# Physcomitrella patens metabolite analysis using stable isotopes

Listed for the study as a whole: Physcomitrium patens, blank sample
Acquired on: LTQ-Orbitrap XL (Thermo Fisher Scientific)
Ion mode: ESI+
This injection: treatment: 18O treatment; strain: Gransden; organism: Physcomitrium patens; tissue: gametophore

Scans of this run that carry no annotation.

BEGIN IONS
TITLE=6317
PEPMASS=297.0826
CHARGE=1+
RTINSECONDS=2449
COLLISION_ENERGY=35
281.0820 100
END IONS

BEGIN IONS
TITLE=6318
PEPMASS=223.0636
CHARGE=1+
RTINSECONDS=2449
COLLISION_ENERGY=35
207.0636 100
209.0212 9
END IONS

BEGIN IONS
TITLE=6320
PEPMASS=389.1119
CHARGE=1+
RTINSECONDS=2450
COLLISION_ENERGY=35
296.9325 100
371.0951 12
149.1699 10
166.7945 7
223.1339 5
END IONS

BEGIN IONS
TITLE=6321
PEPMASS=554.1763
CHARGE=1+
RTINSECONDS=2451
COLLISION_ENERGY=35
370.9310 100
536.0779 94
518.5938 51
535.1526 35
537.1024 14
517.8030 10
388.4723 10
516.1671 8
512.8976 6
325.3652 6
END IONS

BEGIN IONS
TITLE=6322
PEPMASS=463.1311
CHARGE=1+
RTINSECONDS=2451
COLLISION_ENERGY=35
445.0331 100
422.2296 30
371.1381 21
444.3464 14
193.1402 11
417.1562 9
447.8795 9
223.1523 7
208.2419 7
427.1327 7
END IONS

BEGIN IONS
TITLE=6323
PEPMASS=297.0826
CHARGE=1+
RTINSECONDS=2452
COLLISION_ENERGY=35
281.1122 100
END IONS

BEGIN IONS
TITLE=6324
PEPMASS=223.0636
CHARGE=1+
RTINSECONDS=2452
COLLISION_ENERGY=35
207.0549 100
208.9858 8
END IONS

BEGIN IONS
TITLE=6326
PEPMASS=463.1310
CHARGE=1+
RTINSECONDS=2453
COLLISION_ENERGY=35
444.8795 100
371.0628 58
296.9688 26
223.0510 26
149.0923 14
166.9721 8
207.0250 7
422.0186 4
281.1352 4
446.1902 3
END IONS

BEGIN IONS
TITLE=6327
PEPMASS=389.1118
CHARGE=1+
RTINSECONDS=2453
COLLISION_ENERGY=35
296.9306 100
370.9629 18
149.1155 13
166.8880 8
223.1002 8
281.1831 3
END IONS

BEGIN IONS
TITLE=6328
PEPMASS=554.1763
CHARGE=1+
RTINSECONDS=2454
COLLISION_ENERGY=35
370.9659 100
536.2636 56
535.3726 34
518.4934 31
429.4339 18
539.0499 9
523.3675 6
508.0096 6
411.4326 4
457.8945 4
END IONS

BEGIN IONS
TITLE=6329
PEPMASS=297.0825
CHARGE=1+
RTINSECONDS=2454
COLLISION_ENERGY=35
281.0825 100
279.1573 4
END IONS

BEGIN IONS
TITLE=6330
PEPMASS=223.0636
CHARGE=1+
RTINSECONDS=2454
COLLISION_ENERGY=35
207.0669 100
209.1190 7
END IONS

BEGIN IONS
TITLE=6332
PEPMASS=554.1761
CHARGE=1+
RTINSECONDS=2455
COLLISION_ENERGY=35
371.0229 100
518.7758 15
536.3955 13
535.6241 13
429.3209 4
END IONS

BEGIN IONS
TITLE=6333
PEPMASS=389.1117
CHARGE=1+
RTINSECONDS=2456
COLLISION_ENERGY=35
296.9734 100
371.0482 13
149.1318 10
166.8914 7
223.0188 5
281.0907 4
END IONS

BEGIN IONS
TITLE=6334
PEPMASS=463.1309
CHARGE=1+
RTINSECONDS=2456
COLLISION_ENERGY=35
445.0562 100
422.1332 21
444.4251 19
427.2044 17
399.1951 17
207.1327 11
208.0377 10
223.2224 8
371.1456 7
297.0398 7
END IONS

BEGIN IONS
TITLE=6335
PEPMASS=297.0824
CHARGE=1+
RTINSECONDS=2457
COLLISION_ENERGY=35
281.1330 100
END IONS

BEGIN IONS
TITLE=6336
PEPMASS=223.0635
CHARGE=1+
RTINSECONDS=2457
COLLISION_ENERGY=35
207.0837 100
209.0383 8
END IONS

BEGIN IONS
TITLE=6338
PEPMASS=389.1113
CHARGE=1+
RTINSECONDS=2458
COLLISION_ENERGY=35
296.9595 100
370.9862 15
149.1157 10
167.0001 7
223.2118 5
END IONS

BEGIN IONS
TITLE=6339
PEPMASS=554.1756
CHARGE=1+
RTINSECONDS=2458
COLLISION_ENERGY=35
370.9229 100
536.1519 68
518.7916 30
535.3669 19
537.2486 7
355.1745 4
489.8741 4
517.5147 4
490.8341 3
END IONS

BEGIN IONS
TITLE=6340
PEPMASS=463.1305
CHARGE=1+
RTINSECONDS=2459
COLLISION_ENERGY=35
444.9358 100
371.0475 19
422.2186 18
426.9342 14
245.2357 13
296.9602 9
194.1916 7
399.2805 6
193.0838 6
223.0355 6
END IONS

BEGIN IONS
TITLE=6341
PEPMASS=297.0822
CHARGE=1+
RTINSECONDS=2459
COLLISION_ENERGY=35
281.0815 100
END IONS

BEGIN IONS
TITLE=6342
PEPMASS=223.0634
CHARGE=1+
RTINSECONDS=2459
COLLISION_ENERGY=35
207.0660 100
209.0668 8
END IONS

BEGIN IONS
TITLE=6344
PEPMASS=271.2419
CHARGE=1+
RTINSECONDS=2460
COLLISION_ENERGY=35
215.1796 100
175.1309 82
201.1837 63
229.2273 33
187.1847 29
163.1886 26
119.1348 24
147.1078 22
189.1920 22
123.0512 19
END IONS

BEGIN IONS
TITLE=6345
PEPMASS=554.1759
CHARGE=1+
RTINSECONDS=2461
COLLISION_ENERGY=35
371.0370 100
536.3156 47
518.8622 23
535.2956 15
508.4776 6
534.6561 5
537.2856 4
544.8221 4
354.8888 4
525.1317 3
END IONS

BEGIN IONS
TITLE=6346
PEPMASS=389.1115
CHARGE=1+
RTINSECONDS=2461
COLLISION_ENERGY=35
296.9537 100
370.9252 17
149.0730 13
166.8232 8
223.1697 7
326.3409 6
END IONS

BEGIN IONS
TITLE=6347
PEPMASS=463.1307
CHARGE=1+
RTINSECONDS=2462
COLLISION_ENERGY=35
444.9910 100
399.8034 18
421.9843 17
371.1443 11
296.9665 9
429.0081 7
184.1561 7
398.6820 7
194.2363 6
448.3038 6
END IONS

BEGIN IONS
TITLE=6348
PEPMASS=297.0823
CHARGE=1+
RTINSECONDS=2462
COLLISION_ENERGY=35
281.1031 100
END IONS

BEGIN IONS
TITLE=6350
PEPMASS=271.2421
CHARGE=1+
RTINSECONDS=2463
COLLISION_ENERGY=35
215.1297 100
175.1300 79
201.1831 55
161.0973 48
121.1344 31
229.1660 30
187.1935 26
189.2234 26
95.0541 25
149.1298 24
END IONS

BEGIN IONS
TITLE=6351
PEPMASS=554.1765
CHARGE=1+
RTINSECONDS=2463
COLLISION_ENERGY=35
371.1359 100
536.1880 62
518.5082 46
534.8489 22
535.4898 21
519.2349 20
544.4028 10
521.8572 9
429.2343 8
420.8807 7
END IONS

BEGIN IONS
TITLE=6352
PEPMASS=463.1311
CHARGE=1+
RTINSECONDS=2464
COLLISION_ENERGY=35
445.2144 100
444.5148 22
422.0426 17
371.0562 17
208.1083 12
193.1004 10
245.0403 9
207.2047 8
398.6630 8
417.0841 8
END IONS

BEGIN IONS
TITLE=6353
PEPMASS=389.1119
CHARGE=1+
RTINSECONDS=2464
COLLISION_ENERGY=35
296.9293 100
371.1532 17
149.0561 10
166.9160 6
223.1069 5
281.1945 5
133.1613 3
370.2900 3
END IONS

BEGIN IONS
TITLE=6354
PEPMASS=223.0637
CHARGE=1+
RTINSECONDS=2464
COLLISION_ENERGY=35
207.0928 100
209.0357 10
END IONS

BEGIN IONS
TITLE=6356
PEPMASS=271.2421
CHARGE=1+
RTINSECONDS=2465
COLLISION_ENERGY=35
215.1650 100
175.1430 88
201.2322 63
109.0825 62
161.1572 56
229.2207 42
95.0935 30
187.1391 30
135.0692 28
149.1607 28
END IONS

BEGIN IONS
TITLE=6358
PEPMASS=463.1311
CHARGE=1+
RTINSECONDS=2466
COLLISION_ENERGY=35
444.9870 100
193.1010 15
370.9431 14
427.4078 6
399.1410 6
207.1806 6
422.1491 6
194.0424 6
297.1584 5
429.1813 5
END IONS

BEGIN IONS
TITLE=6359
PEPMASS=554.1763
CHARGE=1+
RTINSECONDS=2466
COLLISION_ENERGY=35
370.9658 100
536.5044 48
535.8016 37
518.7899 34
355.2618 12
490.8720 10
534.5286 9
517.7852 8
369.9231 8
545.4014 7
END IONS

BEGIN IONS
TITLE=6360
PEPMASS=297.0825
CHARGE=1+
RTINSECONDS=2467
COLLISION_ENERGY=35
281.0775 100
END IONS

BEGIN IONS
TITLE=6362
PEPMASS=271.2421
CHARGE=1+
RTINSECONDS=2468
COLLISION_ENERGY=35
215.2215 100
175.2188 84
109.1233 72
201.1767 65
161.1344 50
229.1961 37
187.2154 31
121.1574 27
149.1494 27
163.1873 26
END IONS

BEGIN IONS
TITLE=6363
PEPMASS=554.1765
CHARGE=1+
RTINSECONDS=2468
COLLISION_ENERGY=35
370.9834 100
536.1953 23
518.7502 20
535.2083 16
516.2772 9
527.3418 9
508.1857 7
473.4509 6
508.9101 6
537.0599 5
END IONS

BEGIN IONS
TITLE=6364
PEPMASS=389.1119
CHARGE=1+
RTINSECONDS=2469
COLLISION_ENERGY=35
296.8791 100
149.0373 12
371.1051 10
166.8627 7
223.0551 6
370.4574 5
281.1634 3
END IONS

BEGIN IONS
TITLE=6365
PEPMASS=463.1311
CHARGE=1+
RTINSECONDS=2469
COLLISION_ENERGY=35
445.2136 100
421.7887 15
371.0280 12
223.1775 12
439.4312 12
193.9409 12
193.1119 9
399.4141 8
297.0045 8
427.0836 8
END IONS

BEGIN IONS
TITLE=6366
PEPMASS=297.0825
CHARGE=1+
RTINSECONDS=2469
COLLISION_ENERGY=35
281.0801 100
END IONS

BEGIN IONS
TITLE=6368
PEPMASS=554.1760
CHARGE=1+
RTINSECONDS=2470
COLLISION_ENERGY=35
370.9410 100
535.9766 26
518.5560 11
519.1797 4
534.5506 3
END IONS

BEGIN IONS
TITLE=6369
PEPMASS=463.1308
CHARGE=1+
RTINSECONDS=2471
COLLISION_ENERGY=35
444.9588 100
371.1449 12
208.2047 10
398.9929 8
296.9373 8
416.9281 7
421.9565 7
194.1140 7
207.0847 7
209.2093 6
END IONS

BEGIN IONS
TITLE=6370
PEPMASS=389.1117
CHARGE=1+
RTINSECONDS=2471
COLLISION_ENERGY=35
297.0391 100
371.1577 15
149.0439 11
166.9132 7
223.2112 5
370.3899 4
281.1524 4
END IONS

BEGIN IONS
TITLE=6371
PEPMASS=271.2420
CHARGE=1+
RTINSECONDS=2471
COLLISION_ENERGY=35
215.2107 100
175.2029 74
201.1859 57
161.1510 45
229.2293 33
147.1092 27
135.1783 24
95.0723 24
187.1861 23
119.0537 22
END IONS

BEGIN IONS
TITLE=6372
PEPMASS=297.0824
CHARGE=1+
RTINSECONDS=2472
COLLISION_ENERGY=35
281.0553 100
END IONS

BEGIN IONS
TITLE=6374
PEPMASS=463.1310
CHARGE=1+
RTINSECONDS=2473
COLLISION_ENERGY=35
444.9309 100
370.9716 55
296.9922 30
223.1135 18
149.1626 12
166.9551 7
207.0932 7
193.1251 4
281.1110 4
427.1216 3
END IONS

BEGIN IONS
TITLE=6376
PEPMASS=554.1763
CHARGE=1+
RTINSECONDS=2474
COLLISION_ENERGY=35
370.9086 100
536.1739 61
518.8314 39
535.2651 32
473.1637 13
355.2830 8
491.3922 7
512.3587 7
508.6619 7
517.6578 6
END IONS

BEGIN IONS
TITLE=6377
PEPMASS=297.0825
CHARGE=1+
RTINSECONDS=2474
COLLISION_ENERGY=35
281.0708 100
END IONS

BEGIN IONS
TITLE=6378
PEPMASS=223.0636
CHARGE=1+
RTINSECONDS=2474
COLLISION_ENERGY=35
207.0774 100
209.1236 8
END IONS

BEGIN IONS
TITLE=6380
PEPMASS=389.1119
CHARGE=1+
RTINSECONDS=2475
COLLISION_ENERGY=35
296.9462 100
371.0660 12
149.1409 12
166.9200 8
370.4221 5
223.1366 4
END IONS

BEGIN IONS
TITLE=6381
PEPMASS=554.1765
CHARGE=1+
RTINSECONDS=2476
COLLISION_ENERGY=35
371.0822 100
536.2294 52
518.5447 32
535.4786 10
534.8550 5
355.0656 4
517.1990 3
512.6700 3
END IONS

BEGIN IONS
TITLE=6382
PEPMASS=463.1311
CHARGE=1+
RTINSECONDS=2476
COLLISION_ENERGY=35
445.0127 100
444.3244 16
297.0510 13
207.0567 12
422.0601 10
429.0773 10
193.0525 10
417.3930 8
194.1655 7
416.7224 6
END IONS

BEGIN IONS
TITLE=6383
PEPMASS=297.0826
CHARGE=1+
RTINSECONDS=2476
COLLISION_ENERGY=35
281.1215 100
END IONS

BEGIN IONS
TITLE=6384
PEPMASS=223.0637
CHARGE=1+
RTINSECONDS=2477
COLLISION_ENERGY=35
207.0846 100
209.0269 9
END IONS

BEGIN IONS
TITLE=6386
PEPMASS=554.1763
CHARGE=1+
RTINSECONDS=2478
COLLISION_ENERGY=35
370.9357 100
536.3113 18
518.7659 13
535.2185 8
END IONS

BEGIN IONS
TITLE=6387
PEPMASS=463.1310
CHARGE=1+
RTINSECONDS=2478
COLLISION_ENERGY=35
445.2451 100
444.4441 15
296.9658 10
399.1479 10
427.2280 10
208.2238 9
193.0643 8
194.1447 8
417.2935 6
195.1620 6
END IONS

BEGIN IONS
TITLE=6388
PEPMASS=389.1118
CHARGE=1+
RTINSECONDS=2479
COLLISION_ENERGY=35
297.0172 100
371.1839 13
149.0557 13
370.3329 8
166.9411 8
223.0267 7
281.1640 4
END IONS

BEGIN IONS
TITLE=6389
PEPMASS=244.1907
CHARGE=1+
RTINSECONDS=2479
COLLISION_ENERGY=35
226.9640 100
198.1364 17
181.1793 15
216.2705 7
163.1747 6
END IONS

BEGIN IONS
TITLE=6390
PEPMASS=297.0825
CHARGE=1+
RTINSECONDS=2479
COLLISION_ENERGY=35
281.0515 100
END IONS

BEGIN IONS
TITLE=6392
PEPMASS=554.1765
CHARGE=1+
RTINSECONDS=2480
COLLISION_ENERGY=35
370.9610 100
536.1870 20
518.8275 15
535.3666 5
END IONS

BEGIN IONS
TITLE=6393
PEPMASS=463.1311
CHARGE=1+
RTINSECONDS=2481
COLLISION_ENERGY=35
445.0202 100
444.3565 24
426.9186 19
371.0060 18
421.9328 16
208.0567 14
195.1276 12
194.2009 12
193.0913 12
416.8669 11
END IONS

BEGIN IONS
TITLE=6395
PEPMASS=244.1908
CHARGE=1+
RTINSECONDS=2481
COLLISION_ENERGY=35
227.1908 100
181.1180 18
198.2250 15
226.0935 14
163.1562 5
199.2155 3
END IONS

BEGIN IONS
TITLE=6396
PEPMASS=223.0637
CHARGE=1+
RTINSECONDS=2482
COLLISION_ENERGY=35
207.0501 100
209.0307 8
END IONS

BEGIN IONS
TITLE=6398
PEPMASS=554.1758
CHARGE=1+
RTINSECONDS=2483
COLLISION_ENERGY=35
370.9053 100
536.2651 19
518.8342 10
535.3613 7
518.2233 4
END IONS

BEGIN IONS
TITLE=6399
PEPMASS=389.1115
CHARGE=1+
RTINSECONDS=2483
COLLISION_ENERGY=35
296.9269 100
371.1565 14
149.1252 13
166.9335 7
223.0276 4
281.2033 3
END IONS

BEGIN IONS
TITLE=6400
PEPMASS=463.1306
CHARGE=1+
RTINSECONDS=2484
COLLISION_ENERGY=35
444.9986 100
399.0514 13
194.2408 13
193.1824 12
370.9625 12
297.0750 10
207.1265 9
421.8032 9
223.1221 8
429.3745 8
END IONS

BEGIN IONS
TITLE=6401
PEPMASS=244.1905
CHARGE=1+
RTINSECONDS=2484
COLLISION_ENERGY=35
226.9745 100
END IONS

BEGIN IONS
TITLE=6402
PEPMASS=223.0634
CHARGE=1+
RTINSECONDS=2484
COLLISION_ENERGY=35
207.0650 100
209.1061 9
END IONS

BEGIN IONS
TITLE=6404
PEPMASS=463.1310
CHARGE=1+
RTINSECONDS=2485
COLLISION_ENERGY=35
444.9334 100
370.9375 55
296.9400 27
223.0725 22
149.1588 14
207.0509 7
166.9906 6
193.1091 5
281.1258 5
399.0700 4
END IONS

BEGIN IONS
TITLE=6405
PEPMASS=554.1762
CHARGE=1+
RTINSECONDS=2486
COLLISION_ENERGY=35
371.0969 100
536.3212 91
535.5800 69
518.9196 27
537.2452 18
355.1937 17
518.1498 15
534.8520 13
508.1462 12
370.4163 12
END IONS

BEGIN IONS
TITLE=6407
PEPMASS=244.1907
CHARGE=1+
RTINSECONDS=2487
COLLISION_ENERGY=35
227.2462 100
198.2049 17
235.7767 5
END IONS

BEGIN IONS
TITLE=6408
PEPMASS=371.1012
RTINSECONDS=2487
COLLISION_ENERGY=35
355.0782 100
END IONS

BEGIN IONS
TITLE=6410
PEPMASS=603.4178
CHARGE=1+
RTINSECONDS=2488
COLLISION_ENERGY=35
223.2232 100
221.0992 53
583.4542 42
509.2093 40
393.3143 38
511.3903 34
391.2155 23
510.5165 23
585.3583 17
431.3660 17
END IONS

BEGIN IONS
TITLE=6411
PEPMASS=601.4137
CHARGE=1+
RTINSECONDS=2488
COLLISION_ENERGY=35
221.2319 100
509.1749 92
223.2736 77
583.4645 55
391.2094 48
429.4042 35
393.3416 32
582.6253 19
203.1437 18
301.2476 15
END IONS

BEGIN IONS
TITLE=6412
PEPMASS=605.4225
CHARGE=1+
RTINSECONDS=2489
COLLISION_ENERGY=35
223.2010 100
225.2798 63
513.3452 57
585.4263 52
393.3162 39
512.3435 29
395.3019 28
433.3557 23
584.3594 21
586.3792 20
END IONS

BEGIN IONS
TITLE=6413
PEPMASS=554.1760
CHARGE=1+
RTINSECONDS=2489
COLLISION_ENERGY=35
371.0152 100
535.9647 42
536.5997 31
535.1279 21
518.0240 15
518.8059 10
370.3594 9
355.2691 8
508.5016 5
279.2582 4
END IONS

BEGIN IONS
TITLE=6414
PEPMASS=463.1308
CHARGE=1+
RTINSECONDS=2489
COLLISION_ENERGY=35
445.0121 100
444.3920 22
193.0952 18
399.0460 9
208.0967 9
223.0899 9
422.3429 8
149.0608 7
322.8389 6
296.8715 6
END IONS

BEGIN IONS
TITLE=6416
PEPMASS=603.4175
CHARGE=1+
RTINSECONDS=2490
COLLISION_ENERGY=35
223.2157 100
221.1294 56
509.2412 41
583.4238 39
511.3170 39
393.3246 32
391.2359 22
301.1364 18
510.3110 18
585.4019 17
END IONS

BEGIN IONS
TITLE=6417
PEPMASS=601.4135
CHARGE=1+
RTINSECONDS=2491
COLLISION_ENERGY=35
221.2085 100
223.2367 80
509.3460 62
583.4670 51
391.2717 35
429.3668 33
393.3859 27
508.5567 17
582.4815 16
301.2292 16
END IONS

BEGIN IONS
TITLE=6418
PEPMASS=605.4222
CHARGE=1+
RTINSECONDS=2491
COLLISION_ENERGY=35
223.2324 100
513.4224 49
585.4002 43
393.3304 39
512.4788 33
224.2759 30
395.3734 27
586.4377 21
433.4106 20
587.4262 19
END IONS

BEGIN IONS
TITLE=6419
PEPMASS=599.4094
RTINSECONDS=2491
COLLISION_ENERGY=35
221.2529 100
507.3618 45
581.4864 43
391.2743 42
427.3005 22
419.2963 16
299.3362 14
563.4180 11
203.2371 11
247.2623 10
END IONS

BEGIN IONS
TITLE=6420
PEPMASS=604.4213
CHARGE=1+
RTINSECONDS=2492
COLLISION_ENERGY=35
223.1875 100
511.2801 52
393.3492 38
512.3640 32
585.4356 32
583.3465 24
224.2388 23
584.3940 21
586.4121 20
394.2974 19
END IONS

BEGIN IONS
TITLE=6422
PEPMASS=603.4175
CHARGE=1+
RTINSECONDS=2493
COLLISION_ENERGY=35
223.1923 100
221.1866 53
583.3442 44
393.3464 38
511.3023 38
509.3175 35
391.2908 22
584.3665 20
224.2569 19
510.3375 19
END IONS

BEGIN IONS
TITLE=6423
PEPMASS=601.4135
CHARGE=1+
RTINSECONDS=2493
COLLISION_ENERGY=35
509.2056 100
221.1540 95
223.1702 93
583.5350 52
429.3757 46
391.2715 41
393.3398 37
582.6401 18
419.2657 16
203.1833 14
END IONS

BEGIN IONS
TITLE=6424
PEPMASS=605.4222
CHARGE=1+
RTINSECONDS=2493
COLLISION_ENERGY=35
223.1889 100
225.2798 77
513.3499 52
585.3783 51
512.5646 35
393.2836 32
395.3768 29
433.3844 26
586.4938 22
394.3322 17
END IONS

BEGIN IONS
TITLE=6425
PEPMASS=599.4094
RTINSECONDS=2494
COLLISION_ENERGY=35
221.1567 100
581.4396 44
507.3323 41
391.2866 35
299.2226 20
427.3430 18
419.3761 14
247.2694 11
203.2005 10
365.2913 9
END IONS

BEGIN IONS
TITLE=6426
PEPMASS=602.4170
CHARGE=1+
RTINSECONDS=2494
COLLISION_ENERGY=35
221.1301 100
223.2402 88
583.4125 71
509.3808 62
584.4078 45
510.2963 38
391.3434 36
393.2933 33
222.2833 25
429.2897 21
END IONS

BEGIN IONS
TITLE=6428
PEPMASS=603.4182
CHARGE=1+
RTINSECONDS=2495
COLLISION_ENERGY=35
223.2152 100
221.1440 54
509.3089 50
583.3622 47
393.3021 37
511.3558 31
391.2750 21
510.3607 17
584.4603 16
429.3523 16
END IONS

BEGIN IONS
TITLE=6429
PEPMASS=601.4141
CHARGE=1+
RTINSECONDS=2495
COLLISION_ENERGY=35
221.1707 100
223.1591 83
509.4440 50
583.4202 48
508.8130 39
391.2537 35
393.2787 35
429.4351 35
582.6876 27
419.2367 16
END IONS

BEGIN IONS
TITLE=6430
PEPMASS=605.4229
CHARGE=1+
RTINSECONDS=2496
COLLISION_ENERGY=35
223.1833 100
225.2233 83
513.4902 73
585.4032 50
393.3005 35
395.4242 32
433.3467 31
512.4933 26
587.5015 21
224.2188 20
END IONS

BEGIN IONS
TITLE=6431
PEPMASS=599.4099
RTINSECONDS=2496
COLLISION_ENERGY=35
221.1641 100
581.3304 57
507.3275 55
391.3657 38
427.3007 21
419.3809 15
299.2505 14
203.2474 12
563.3510 10
365.3588 9
END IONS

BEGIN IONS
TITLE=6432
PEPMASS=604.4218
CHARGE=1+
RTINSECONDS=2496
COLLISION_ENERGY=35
223.1661 100
512.3137 57
511.2066 55
224.2116 45
393.3152 42
394.2935 36
584.4174 30
586.4870 26
585.4435 26
583.4005 23
END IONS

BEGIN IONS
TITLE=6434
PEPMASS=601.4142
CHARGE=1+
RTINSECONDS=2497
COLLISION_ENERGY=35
221.1532 100
223.2005 54
509.3638 43
391.2502 36
583.4368 27
581.3120 26
507.3750 25
582.5555 23
429.3697 20
508.5588 18
END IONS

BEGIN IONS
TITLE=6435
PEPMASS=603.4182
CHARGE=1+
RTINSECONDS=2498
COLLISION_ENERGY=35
223.2040 100
511.4666 58
393.3705 40
431.5258 27
585.4625 26
583.5102 20
221.2681 20
510.4790 18
225.2527 18
301.3574 14
END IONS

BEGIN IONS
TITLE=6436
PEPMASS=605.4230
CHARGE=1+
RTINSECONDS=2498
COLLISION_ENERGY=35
223.1808 100
225.1894 82
513.4499 75
585.4294 46
393.2489 44
395.4250 42
433.3604 31
587.4635 23
303.1232 19
211.1873 18
END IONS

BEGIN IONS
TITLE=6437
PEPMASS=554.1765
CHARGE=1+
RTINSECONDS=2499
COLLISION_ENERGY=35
371.0386 100
535.6368 67
536.3618 64
518.8455 46
518.1483 14
355.2386 13
370.3344 10
512.9067 9
507.6652 7
473.5751 6
END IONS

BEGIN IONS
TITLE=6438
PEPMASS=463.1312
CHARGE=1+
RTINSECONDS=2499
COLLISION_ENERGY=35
445.1394 100
370.7938 16
207.1945 10
296.9399 10
209.1613 9
193.0661 9
421.9095 9
398.9746 6
427.3478 5
194.1594 5
END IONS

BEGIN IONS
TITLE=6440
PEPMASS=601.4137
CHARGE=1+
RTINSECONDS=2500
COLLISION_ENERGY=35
221.1521 100
223.2793 54
509.3017 50
391.3105 38
581.3867 33
583.4028 28
507.3527 24
582.5899 23
203.2021 17
393.3600 17
END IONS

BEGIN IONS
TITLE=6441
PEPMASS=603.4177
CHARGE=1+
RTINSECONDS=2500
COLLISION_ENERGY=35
223.1932 100
511.4129 65
393.3805 39
583.4604 32
585.3878 32
431.4722 26
221.2611 21
510.7673 18
225.1696 18
301.2517 18
END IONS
